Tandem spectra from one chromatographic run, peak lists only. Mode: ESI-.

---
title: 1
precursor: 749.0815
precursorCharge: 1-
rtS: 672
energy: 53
mz_values: [79.958,82.109,124.009,214.174,251.318,499.048]
intensity_values: [84,7,100,8,8,12]

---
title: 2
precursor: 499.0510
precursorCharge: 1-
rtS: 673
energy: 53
mz_values: [52.942,79.958,81.954,82.998,124.009,126.004,143.016,158.144,289.002]
intensity_values: [17,100,25,16,85,23,19,18,20]

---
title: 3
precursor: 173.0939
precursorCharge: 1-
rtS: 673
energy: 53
mz_values: [70.928,82.348,88.981,91.231,140.456,156.765,164.223,164.431,173.094]
intensity_values: [7,6,7,6,8,6,7,7,100]

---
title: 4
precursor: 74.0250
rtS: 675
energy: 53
mz_values: [74.025]
intensity_values: [100]

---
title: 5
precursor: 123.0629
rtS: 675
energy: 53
mz_values: [75.013,77.029,79.958,111.955,123.063]
intensity_values: [52,100,50,2,31]

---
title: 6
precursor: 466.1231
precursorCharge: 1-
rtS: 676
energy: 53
mz_values: [79.958,91.975,124.009,466.120]
intensity_values: [100,4,55,3]

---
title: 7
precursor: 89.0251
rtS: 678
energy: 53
mz_values: [71.014,87.009,89.025]
intensity_values: [3,2,100]

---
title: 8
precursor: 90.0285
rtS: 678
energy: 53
mz_values: [59.023,66.891,67.997,73.952,90.029]
intensity_values: [3,3,3,3,100]

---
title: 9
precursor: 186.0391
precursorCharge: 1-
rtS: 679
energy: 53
mz_values: [72.009,74.025,96.987,118.052]
intensity_values: [37,64,3,100]

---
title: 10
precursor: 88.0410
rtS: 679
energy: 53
mz_values: [51.961,76.646,78.032,88.041]
intensity_values: [2,2,2,100]

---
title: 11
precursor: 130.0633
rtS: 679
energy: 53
mz_values: [56.903,71.014,88.041,128.037]
intensity_values: [3,4,100,14]

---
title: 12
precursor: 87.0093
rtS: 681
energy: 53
mz_values: [87.009]
intensity_values: [100]

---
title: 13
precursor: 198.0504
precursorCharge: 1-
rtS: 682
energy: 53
mz_values: [88.041,130.063]
intensity_values: [100,12]

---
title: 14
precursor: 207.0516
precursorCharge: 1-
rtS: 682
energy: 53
mz_values: [63.295,72.375,123.394,135.674,156.468,200.204]
intensity_values: [72,77,90,89,82,100]

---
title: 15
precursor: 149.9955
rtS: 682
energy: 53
mz_values: [54.889,62.768,64.908,65.740,67.224,82.560,89.657,91.973,105.354,135.343]
intensity_values: [56,58,62,59,54,71,58,100,75,71]

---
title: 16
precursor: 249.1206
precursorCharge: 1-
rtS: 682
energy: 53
mz_values: [62.035,91.976,94.106,112.987]
intensity_values: [71,100,70,99]

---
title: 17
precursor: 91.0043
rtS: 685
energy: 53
mz_values: [50.095,50.585]
intensity_values: [96,100]

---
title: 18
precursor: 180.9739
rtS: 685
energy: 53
mz_values: [53.967,54.340,57.053,57.343,66.599,81.530,102.545,112.987,123.637,130.442,151.497]
intensity_values: [4,4,4,4,3,4,4,100,5,4,4]

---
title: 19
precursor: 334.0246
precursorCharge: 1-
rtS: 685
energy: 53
mz_values: [88.041,112.053,112.987,130.064,156.029,198.051,266.038]
intensity_values: [100,3,10,15,2,15,2]

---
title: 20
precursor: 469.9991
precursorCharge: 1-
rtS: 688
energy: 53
mz_values: [59.015,61.988,88.041,91.973,91.978,92.959,112.987,130.063,180.116,182.207,194.247,198.052,248.961,284.746,334.025,402.013]
intensity_values: [3,4,100,11,4,4,24,20,4,4,4,5,14,4,16,8]

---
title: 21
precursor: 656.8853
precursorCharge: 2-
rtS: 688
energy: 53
mz_values: [112.987,180.974,248.960,316.948,384.936,452.923,520.910,588.898,656.885]
intensity_values: [100,4,4,6,24,16,40,11,3]

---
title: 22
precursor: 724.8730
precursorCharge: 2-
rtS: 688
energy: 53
mz_values: [112.987,180.974,248.960,316.947,384.935,452.923,520.910,588.898,656.886,724.875,792.862,860.852]
intensity_values: [100,7,5,8,7,32,18,46,10,5,2,2]

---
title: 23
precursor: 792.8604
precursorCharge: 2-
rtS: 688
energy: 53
mz_values: [112.987,180.974,248.960,316.948,384.935,452.922,520.910,588.898,656.886,724.874,792.861,860.851,928.835,996.825,1064.823,1132.793]
intensity_values: [100,10,10,7,11,13,47,33,59,16,12,5,5,5,4,3]

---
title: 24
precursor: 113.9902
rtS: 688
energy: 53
mz_values: [50.433,70.187,70.310,80.379,80.976,82.546,91.972,91.978,108.320]
intensity_values: [42,41,38,41,42,40,100,93,52]

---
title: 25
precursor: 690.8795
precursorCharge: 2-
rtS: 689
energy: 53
mz_values: [95.580,112.987,180.975,211.727,248.961,316.948,384.938,452.924,500.184,520.912,537.639,588.899,656.885,720.796,724.872,792.862,860.850,928.842]
intensity_values: [3,100,12,3,10,5,7,11,4,10,4,12,13,3,11,8,6,5]

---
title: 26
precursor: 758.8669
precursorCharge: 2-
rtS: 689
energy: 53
mz_values: [112.987,180.974,248.960,316.949,384.935,452.922,520.909,588.899,656.881,724.872,792.858,860.847,928.838,996.828,1064.820,1132.788,1200.793,1412.133]
intensity_values: [100,11,14,12,9,9,10,12,10,12,13,13,15,9,8,6,3,2]

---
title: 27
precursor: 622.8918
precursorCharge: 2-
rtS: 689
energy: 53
mz_values: [86.475,86.491,91.972,91.978,93.486,95.007,100.428,118.626,212.961,221.660,667.673,770.409]
intensity_values: [38,45,100,83,39,41,45,40,44,40,51,52]

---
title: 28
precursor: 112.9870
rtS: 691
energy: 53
mz_values: [73.922,75.964,84.991,90.889,112.987]
intensity_values: [21,22,100,22,33]

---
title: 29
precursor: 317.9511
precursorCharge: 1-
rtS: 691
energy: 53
mz_values: [91.971,91.977,112.987,113.990,128.132,249.965]
intensity_values: [35,67,100,82,20,26]

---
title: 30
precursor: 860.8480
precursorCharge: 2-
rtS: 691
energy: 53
mz_values: [180.974,248.961,316.948,384.935,452.923,520.911,588.899,656.886,724.874,792.862,860.848,928.839,996.827,1064.811,1132.797,1200.778,1268.762,1336.752]
intensity_values: [29,25,14,12,26,24,94,44,100,36,24,9,10,15,13,13,10,8]

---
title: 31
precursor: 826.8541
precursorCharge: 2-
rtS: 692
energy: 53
mz_values: [180.974,248.961,316.948,384.936,452.922,520.912,588.900,656.887,724.876,792.853,860.854,928.836,996.813,1064.812,1132.801,1200.776,1268.777,1336.771]
intensity_values: [66,100,52,42,51,37,29,46,43,42,42,61,62,73,72,51,37,16]

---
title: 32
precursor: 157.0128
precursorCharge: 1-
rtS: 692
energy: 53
mz_values: [59.955,82.108,89.025,117.660,129.454,138.575]
intensity_values: [2,2,100,2,2,2]

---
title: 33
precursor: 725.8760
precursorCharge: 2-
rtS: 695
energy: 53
mz_values: [112.987,113.990,180.974,210.417,248.960,255.300,316.950,384.936,385.937,452.921,453.926,520.916,521.910,588.895,589.902,657.891,725.879,1273.030]
intensity_values: [100,14,7,3,6,3,4,4,4,9,15,5,14,11,30,6,5,4]

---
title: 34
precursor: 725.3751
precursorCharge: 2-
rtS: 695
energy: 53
mz_values: [112.987,180.974,248.960,316.948,384.936,452.923,520.911,588.899,656.888,792.869,860.857]
intensity_values: [100,7,6,9,6,26,18,36,8,3,2]

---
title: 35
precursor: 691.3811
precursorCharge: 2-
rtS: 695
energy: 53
mz_values: [112.987,113.557,180.974,191.900,235.477,247.314,248.960,316.948,384.935,520.911,588.897,636.648,656.883,724.871,792.863,860.855,928.838,996.816]
intensity_values: [100,5,13,5,5,5,16,13,9,14,13,7,10,11,8,7,5,7]

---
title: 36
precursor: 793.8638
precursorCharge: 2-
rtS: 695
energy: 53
mz_values: [112.987,113.990,180.974,248.960,384.935,385.936,452.922,453.923,520.911,521.916,588.897,589.902,656.886,657.892,725.880,793.865,997.836,1065.817]
intensity_values: [100,15,9,13,9,6,8,7,19,25,11,17,10,35,12,7,6,6]

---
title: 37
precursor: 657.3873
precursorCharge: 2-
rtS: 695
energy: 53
mz_values: [91.975,112.987,180.974,248.960,316.947,384.936,452.923,520.910,588.898]
intensity_values: [2,100,4,6,6,26,16,39,11]

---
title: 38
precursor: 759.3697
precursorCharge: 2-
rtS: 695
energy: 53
mz_values: [112.987,113.990,180.974,248.960,316.948,384.936,452.923,520.908,588.898,656.890,724.879,792.858,860.851,861.849,928.835,996.819,1064.809,1132.792]
intensity_values: [100,3,11,15,11,7,8,10,10,9,7,14,12,4,9,8,6,4]

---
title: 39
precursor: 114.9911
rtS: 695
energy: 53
mz_values: [55.198,55.290,67.189,68.830,69.304,90.833,91.973]
intensity_values: [25,30,31,27,35,30,100]

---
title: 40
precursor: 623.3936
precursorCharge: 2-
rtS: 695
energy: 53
mz_values: [87.616,91.975,112.987,125.953,189.012,235.868,393.235]
intensity_values: [27,100,42,21,24,23,28]

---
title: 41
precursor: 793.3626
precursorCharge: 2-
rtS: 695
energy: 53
mz_values: [112.987,180.974,248.960,316.947,384.934,452.922,520.910,588.898,656.886,724.875,860.848,928.837,996.830,1064.818,1132.806,1200.793]
intensity_values: [100,11,11,9,13,14,42,28,49,14,5,4,4,4,3,3]

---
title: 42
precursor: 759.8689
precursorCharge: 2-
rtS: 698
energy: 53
mz_values: [112.987,113.991,139.488,180.974,237.888,248.962,273.985,275.681,443.859,520.900]
intensity_values: [100,7,7,15,8,7,7,6,7,9]

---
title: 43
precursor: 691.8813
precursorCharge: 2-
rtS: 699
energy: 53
mz_values: [112.987,113.991,214.773,222.186,294.209,784.441,885.174,920.737,928.272,1070.525,1160.243,1231.184]
intensity_values: [100,18,15,14,15,18,18,18,18,18,18,19]

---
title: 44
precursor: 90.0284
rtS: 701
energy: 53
mz_values: [63.655,75.166,90.029]
intensity_values: [5,6,100]

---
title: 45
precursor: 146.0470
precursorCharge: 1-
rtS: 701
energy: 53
mz_values: [85.030,102.057,128.037,146.047]
intensity_values: [3,100,44,32]

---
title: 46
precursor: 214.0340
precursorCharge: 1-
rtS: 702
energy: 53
mz_values: [91.975,100.042,102.057,109.046,112.066,128.037,146.047,168.029]
intensity_values: [10,21,100,5,5,48,88,59]

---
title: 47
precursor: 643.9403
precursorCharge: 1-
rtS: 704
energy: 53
mz_values: [72.009,91.972,91.978,98.026,100.041,112.987,140.034,168.029,236.016,254.155,292.797,347.723,371.991,439.976,507.965,557.779,575.953,591.748]
intensity_values: [3,3,4,3,65,5,3,100,45,2,2,2,5,5,28,2,6,2]

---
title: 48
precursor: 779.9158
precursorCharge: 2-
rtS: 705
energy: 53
mz_values: [112.986,140.034,168.029,168.050,235.992,236.016,304.003,305.978,316.948,359.046,454.975,507.966,575.956,623.352,643.941,711.928,779.923,1137.216]
intensity_values: [5,7,98,3,3,100,8,2,2,5,2,17,16,3,52,13,15,3]

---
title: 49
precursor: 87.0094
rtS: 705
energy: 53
mz_values: [53.855,58.123,77.356,87.009]
intensity_values: [22,21,21,100]

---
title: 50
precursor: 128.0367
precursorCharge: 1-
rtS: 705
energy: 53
mz_values: [51.384,59.594,85.854,91.973,118.274,128.037]
intensity_values: [10,9,11,35,12,100]

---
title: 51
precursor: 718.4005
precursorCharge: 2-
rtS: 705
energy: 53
mz_values: [100.041,105.052,112.987,122.322,168.029,174.044,195.216,216.408,236.014,242.030,304.004,331.940,426.831,547.937,702.117,712.401]
intensity_values: [34,26,55,15,100,21,18,15,79,21,20,17,19,17,20,18]

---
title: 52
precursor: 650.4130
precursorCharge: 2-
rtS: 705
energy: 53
mz_values: [91.974,95.771,95.873,104.144,105.052,118.068,152.562,155.593,174.042,242.030,406.128,407.309,618.747,631.432,730.323]
intensity_values: [100,25,28,28,25,25,30,26,45,46,39,31,32,29,29]

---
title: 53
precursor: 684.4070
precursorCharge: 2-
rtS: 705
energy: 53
mz_values: [103.993,105.319,132.281,168.029,179.633,236.015,255.001,470.998,667.332,743.302,1129.911,1233.449]
intensity_values: [35,34,36,100,40,61,39,47,43,44,53,50]

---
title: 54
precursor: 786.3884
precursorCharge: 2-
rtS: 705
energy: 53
mz_values: [112.987,168.029,174.042,236.016,242.029,304.002,339.009,356.190,485.961,491.071,497.447,501.089,804.196,909.335,915.895,1050.016,1051.868,1248.237]
intensity_values: [28,100,12,89,23,20,12,12,15,12,14,12,13,14,21,16,17,17]

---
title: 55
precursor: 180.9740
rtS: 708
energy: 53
mz_values: [51.479,53.876,58.258,58.723,63.935,81.735,107.967,112.987,116.592]
intensity_values: [6,6,6,6,5,6,7,100,7]

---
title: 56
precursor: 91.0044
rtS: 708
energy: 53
mz_values: [59.028,66.046,74.608,83.172,88.541]
intensity_values: [88,82,88,100,94]

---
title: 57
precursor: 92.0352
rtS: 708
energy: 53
mz_values: [57.509,67.997,70.452,76.041,78.866,92.035]
intensity_values: [8,7,7,8,7,100]

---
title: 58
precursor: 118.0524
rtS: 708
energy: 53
mz_values: [72.009,74.025,75.894,91.978,118.052]
intensity_values: [54,100,14,18,50]

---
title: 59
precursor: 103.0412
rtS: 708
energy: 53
mz_values: [57.034,59.014,73.030,103.041]
intensity_values: [27,100,24,58]

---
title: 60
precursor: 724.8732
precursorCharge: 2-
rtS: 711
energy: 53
mz_values: [112.987,180.974,248.960,316.947,384.935,452.923,520.910,588.898,656.889,724.877]
intensity_values: [100,6,4,6,6,30,16,40,8,4]

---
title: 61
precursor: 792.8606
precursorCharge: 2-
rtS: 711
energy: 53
mz_values: [112.987,180.974,248.960,316.950,384.936,452.924,520.910,521.026,588.898,656.886,724.877,792.861,860.857,879.307,928.839,996.828,1132.803,1200.799]
intensity_values: [100,10,8,5,10,12,50,2,35,63,15,10,2,2,3,3,4,3]

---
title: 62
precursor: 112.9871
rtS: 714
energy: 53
mz_values: [53.541,57.848,62.180,67.544,75.307,76.005,84.991]
intensity_values: [34,43,39,39,41,38,100]

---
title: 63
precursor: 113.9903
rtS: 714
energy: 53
mz_values: [56.491,92.816]
intensity_values: [80,100]

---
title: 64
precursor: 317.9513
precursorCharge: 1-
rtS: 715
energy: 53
mz_values: [91.974,112.988,113.990,133.137]
intensity_values: [82,88,100,62]

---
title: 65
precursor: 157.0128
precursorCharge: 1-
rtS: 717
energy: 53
mz_values: [89.025,91.972,91.978,112.097]
intensity_values: [100,8,8,4]

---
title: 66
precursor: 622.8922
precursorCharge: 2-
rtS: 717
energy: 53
mz_values: [244.307,278.262,332.524,373.233,382.303,439.258,470.191,498.446,561.993,696.531,798.347,822.391,888.116,954.655,1045.614,1049.373,1054.710,1119.441]
intensity_values: [88,85,87,90,83,90,86,91,84,94,97,87,88,89,94,93,90,100]

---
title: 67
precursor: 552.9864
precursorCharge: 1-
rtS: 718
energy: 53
mz_values: [67.063,91.976,94.007,112.987,127.053,145.063,153.012,167.045,169.054,203.902,312.352,316.948,330.362,371.004,417.013,453.176,506.988]
intensity_values: [10,13,11,62,16,100,11,34,12,11,13,40,10,12,29,12,13]

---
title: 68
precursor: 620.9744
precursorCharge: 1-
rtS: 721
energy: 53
mz_values: [63.042,83.101,91.974,253.315,258.112,602.670]
intensity_values: [36,35,100,43,39,43]

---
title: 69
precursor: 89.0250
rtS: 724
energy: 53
mz_values: [71.014,87.009,89.025]
intensity_values: [3,2,100]

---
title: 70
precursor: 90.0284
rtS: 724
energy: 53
mz_values: [51.823,54.437,59.226,62.579,63.275,71.530,72.017,90.028]
intensity_values: [3,3,3,4,4,4,7,100]

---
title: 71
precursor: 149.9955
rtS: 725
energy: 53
mz_values: [61.781,63.963,65.257,106.006,118.347,149.996]
intensity_values: [45,50,48,100,62,91]

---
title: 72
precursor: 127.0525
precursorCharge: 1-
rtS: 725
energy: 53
mz_values: [51.898,66.470,72.974,76.364,79.793,86.840,93.928,97.663,112.270]
intensity_values: [70,75,83,81,81,95,82,82,100]

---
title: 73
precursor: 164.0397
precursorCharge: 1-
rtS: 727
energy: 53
mz_values: [59.014,63.963,71.042,75.009]
intensity_values: [36,27,20,100]

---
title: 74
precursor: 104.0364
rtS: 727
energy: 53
mz_values: [72.009,74.025,104.037]
intensity_values: [58,100,53]

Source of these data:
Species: Rattus norvegicus
MS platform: Thermo Q Exactive Orbitrap
Run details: time: 3 weeks treatment; health: chronic social isolation (depression model); treatment: vehicle (saline); material: serum; group: Chronic social isolation; chromatography: HILIC; SeQuant ZIC-HILIC (150 x 2.1mm,5um)
Dataset: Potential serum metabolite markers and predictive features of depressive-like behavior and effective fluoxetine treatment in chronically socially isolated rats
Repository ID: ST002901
